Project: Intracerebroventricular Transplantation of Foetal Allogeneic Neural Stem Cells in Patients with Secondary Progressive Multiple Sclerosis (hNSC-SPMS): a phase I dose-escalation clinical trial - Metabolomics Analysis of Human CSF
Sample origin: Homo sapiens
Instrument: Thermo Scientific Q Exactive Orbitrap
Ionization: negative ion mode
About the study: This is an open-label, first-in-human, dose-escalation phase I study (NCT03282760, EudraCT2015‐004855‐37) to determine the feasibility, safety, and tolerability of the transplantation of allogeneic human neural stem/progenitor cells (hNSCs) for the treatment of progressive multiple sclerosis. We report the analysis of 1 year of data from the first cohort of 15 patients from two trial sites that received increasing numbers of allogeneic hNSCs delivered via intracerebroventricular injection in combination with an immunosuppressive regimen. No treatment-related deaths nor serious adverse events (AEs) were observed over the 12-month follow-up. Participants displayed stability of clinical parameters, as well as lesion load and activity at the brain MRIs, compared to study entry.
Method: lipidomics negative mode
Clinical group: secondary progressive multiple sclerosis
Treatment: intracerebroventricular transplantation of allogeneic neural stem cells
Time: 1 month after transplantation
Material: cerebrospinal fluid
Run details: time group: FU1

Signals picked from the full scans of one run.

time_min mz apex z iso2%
2.58 228.1598 9.2e4 - -
2.58 318.0370 8.7e4 - -
2.58 209.1287 7.1e4 - -
2.60 168.0400 1.0e5 - -
2.60 599.0814 1.0e5 - -
2.60 377.0389 5.6e4 - -
2.62 433.1030 7.8e4 - -
2.63 395.2746 8.8e4 - -
2.63 530.1381 6.2e4 - -
2.64 183.1130 4.5e4 - -
2.66 654.0885 8.2e4 - -
2.66 143.0451 8.1e4 - -
2.66 178.0977 6.1e4 - -
2.66 181.0974 4.9e4 - -
2.68 699.0765 1.1e5 - -
2.68 429.1957 1.0e5 - -
2.68 684.0943 7.7e4 - -
2.69 274.9720 9.5e4 - -
2.71 665.0538 9.0e4 - -
2.73 614.0775 1.0e5 - -
2.73 223.1447 7.8e4 - -
2.73 153.1022 5.4e4 - -
2.73 126.9038 4.3e4 - -
2.75 243.0601 1.2e5 - -
2.75 222.9331 9.6e4 - -
2.75 159.9746 8.9e4 - -
2.75 159.9493 5.3e4 - -
2.77 418.9601 1.0e5 - -
2.77 661.0256 7.8e4 - -
2.79 804.1072 1.1e5 - -
2.79 224.3787 1.0e5 - -
2.79 317.0803 9.6e4 - -
2.79 236.9919 9.3e4 - -
2.79 164.0820 8.3e4 - -
2.81 137.0263 6.6e4 - -
2.85 717.1058 9.4e4 - -
2.87 208.9757 7.6e4 - -
2.88 369.3011 1.1e5 - -
2.90 297.5809 8.6e4 - -
2.90 149.0708 6.3e4 - -
2.91 1072.2772 1.2e5 - -
2.91 316.0577 1.1e5 - -
2.91 355.0328 9.0e4 - -
2.91 193.0350 7.4e4 - -
2.91 167.0816 7.3e4 - -
2.92 223.3793 1.1e5 - -
2.92 407.2654 1.1e5 - -
2.92 164.8179 1.0e5 - -
2.92 148.8184 6.7e4 - -
2.94 313.6565 8.6e4 - -
2.94 787.0503 8.4e4 - -
2.94 209.1291 5.7e4 - -
2.96 660.0278 1.1e5 - -
2.96 222.1243 4.7e4 - -
2.97 661.0254 9.8e4 - -
2.97 825.1145 8.5e4 - -
2.97 657.0681 6.9e4 - -
2.97 885.5494 5.5e4 - -
2.97 438.8304 5.3e4 - -
2.99 395.2748 1.1e5 - -
2.99 868.1882 7.5e4 - -
2.99 688.1144 6.7e4 - -
2.99 223.1449 6.7e4 - -
3.00 869.1851 8.7e4 - -
3.01 771.1160 8.8e4 - -
3.01 642.0139 8.1e4 - -
3.01 148.0757 6.7e4 - -
3.01 538.1325 6.4e4 - -
3.01 643.1055 6.1e4 - -
3.01 168.1022 3.8e4 - -
3.03 453.0372 1.0e5 - -
3.03 305.9637 8.1e4 - -
3.03 343.0528 8.0e4 - -
3.03 773.1146 7.7e4 - -
3.03 699.1487 7.5e4 - -
3.03 163.0606 7.5e4 - -
3.03 540.0948 7.4e4 - -
3.03 306.9612 7.1e4 - -
3.03 882.0838 5.2e4 - -
3.03 193.0976 3.2e4 - -
3.04 519.8324 1.2e5 - -
3.04 641.0130 1.2e5 - -
3.04 389.0582 1.1e5 - -
3.04 479.0721 1.0e5 - -
3.04 149.1986 1.0e5 - -
3.04 1355.2796 9.8e4 - -
3.04 703.1431 9.7e4 - -
3.04 519.8515 9.7e4 - -
3.04 210.0661 9.3e4 - -
3.04 397.3322 8.3e4 - -
3.04 714.0547 7.8e4 - -
3.04 164.8204 7.5e4 - -
3.04 1209.2444 7.1e4 - -
3.04 505.1063 6.9e4 - -
3.04 508.0494 6.6e4 - -
3.04 571.1116 6.4e4 - -
3.04 881.0833 5.2e4 - -
3.04 317.0187 4.9e4 - -
3.04 238.6716 3.8e4 - -
3.04 248.1405 3.5e4 - -
